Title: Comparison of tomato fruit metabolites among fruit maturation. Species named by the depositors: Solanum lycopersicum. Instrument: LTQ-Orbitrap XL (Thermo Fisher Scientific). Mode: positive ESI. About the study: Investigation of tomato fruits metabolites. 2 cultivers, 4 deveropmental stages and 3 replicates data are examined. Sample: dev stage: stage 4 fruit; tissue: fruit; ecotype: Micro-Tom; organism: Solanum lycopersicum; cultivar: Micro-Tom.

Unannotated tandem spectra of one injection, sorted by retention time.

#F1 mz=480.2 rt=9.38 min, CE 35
strong (>30%): 324.6
medium (5-30%): 138.7 162.7 288.5 300.5 462.1
weak (<5%): 270.7 299.9 341.8

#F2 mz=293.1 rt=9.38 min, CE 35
strong (>30%): 292.8
weak (<5%): 274.9

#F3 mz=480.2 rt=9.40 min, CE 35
strong (>30%): 324.7
medium (5-30%): 138.7 162.7 288.6 300.4
weak (<5%): 270.7 462.4

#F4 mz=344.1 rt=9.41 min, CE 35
strong (>30%): 164.7 343.8
medium (5-30%): 146.7 179.7 181.7 308.7
weak (<5%): 308.1 326.0 326.7

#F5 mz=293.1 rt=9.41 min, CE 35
strong (>30%): 292.8
weak (<5%): 274.9

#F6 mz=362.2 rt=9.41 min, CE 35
strong (>30%): 182.7 344.4
medium (5-30%): 164.7 308.7 343.7
weak (<5%): 132.8 136.7 248.8 290.8

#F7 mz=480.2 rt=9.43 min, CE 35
strong (>30%): 324.7
medium (5-30%): 138.7 162.7 288.8 300.4 324.0
weak (<5%): 270.7 341.8 462.3

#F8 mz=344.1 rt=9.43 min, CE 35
strong (>30%): 164.7 308.5
medium (5-30%): 146.7 179.8 181.8 325.7 326.7

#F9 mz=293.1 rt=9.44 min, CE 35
strong (>30%): 292.8
weak (<5%): 274.8

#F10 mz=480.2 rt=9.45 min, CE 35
strong (>30%): 324.7
medium (5-30%): 138.7 162.7 288.7 300.5 324.1 462.1
weak (<5%): 270.8 341.8

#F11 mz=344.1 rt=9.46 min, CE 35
strong (>30%): 164.7 343.8
medium (5-30%): 146.7 179.7 181.6 308.6
weak (<5%): 325.6 326.6

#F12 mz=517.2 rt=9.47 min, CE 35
strong (>30%): 162.7 324.7 354.7
medium (5-30%): 324.0 378.7 516.9

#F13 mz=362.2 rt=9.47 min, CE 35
strong (>30%): 182.7 344.6
medium (5-30%): 164.8 308.7 343.7
weak (<5%): 136.7 290.8

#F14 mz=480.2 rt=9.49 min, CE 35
strong (>30%): 324.6
medium (5-30%): 138.7 270.7 288.6 300.6 324.0 462.2
weak (<5%): 162.7 341.7

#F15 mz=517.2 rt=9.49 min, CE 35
strong (>30%): 162.7 324.5
medium (5-30%): 354.7 378.7
weak (<5%): 516.9

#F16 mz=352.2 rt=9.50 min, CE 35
strong (>30%): 172.7 334.3
medium (5-30%): 154.7 351.9
weak (<5%): 136.8 189.7

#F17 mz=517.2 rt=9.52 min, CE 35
strong (>30%): 162.7 324.6 354.8
medium (5-30%): 378.8

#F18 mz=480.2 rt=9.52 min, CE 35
strong (>30%): 324.6
medium (5-30%): 138.8 162.6 288.7 300.6
weak (<5%): 270.8 299.7 444.5 462.2

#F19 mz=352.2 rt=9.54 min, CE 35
strong (>30%): 172.6 334.3
medium (5-30%): 154.6 351.9
weak (<5%): 136.7 189.7

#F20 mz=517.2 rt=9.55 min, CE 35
strong (>30%): 162.7 324.7
medium (5-30%): 354.6

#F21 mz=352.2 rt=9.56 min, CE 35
strong (>30%): 172.8 334.4
medium (5-30%): 154.7 172.1 333.7 351.8
weak (<5%): 136.8 189.6

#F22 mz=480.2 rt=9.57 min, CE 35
strong (>30%): 324.6
medium (5-30%): 138.6 162.6 288.5 300.6 444.6 461.9 479.9
weak (<5%): 282.9 462.6

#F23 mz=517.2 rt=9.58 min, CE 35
strong (>30%): 162.7 324.6
medium (5-30%): 354.6

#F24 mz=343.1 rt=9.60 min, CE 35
strong (>30%): 324.6
medium (5-30%): 162.7 180.8 343.0

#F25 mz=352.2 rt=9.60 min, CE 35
strong (>30%): 172.7 334.4
medium (5-30%): 154.7 351.9
weak (<5%): 136.7 189.7 333.4

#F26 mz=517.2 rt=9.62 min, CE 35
strong (>30%): 162.7 324.7 354.6
medium (5-30%): 324.0

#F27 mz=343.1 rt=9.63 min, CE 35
strong (>30%): 324.6
medium (5-30%): 162.7 180.7 343.0

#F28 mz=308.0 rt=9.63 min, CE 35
strong (>30%): 307.7
weak (<5%): 126.8 127.8 178.8 219.8 244.8 248.8 263.3 265.7 272.0 272.7 279.8 289.7 290.8 301.7

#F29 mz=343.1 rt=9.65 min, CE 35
strong (>30%): 324.6
medium (5-30%): 162.7 180.8 343.0

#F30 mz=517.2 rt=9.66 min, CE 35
strong (>30%): 162.7 324.5 354.7
weak (<5%): 498.7 517.0

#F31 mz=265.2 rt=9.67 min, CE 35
strong (>30%): 264.9

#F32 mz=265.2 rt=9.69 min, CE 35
strong (>30%): 264.8

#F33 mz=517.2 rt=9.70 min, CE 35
strong (>30%): 162.6 324.6
medium (5-30%): 324.0 354.2 354.8 498.7 517.0
weak (<5%): 337.7 481.6

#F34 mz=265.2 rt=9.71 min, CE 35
strong (>30%): 264.8

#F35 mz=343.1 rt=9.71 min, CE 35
strong (>30%): 324.6
medium (5-30%): 162.7 180.8 343.0

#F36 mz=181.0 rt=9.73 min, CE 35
strong (>30%): 180.7
weak (<5%): 152.9 162.8 163.9 171.9

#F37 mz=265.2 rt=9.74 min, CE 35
strong (>30%): 264.8

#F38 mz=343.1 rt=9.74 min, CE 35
strong (>30%): 324.6
medium (5-30%): 162.7 180.7 343.0

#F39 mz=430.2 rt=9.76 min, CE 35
strong (>30%): 250.6 412.3
medium (5-30%): 162.7 324.6 429.9
weak (<5%): 144.7 411.4

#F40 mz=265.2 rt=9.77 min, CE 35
strong (>30%): 264.8
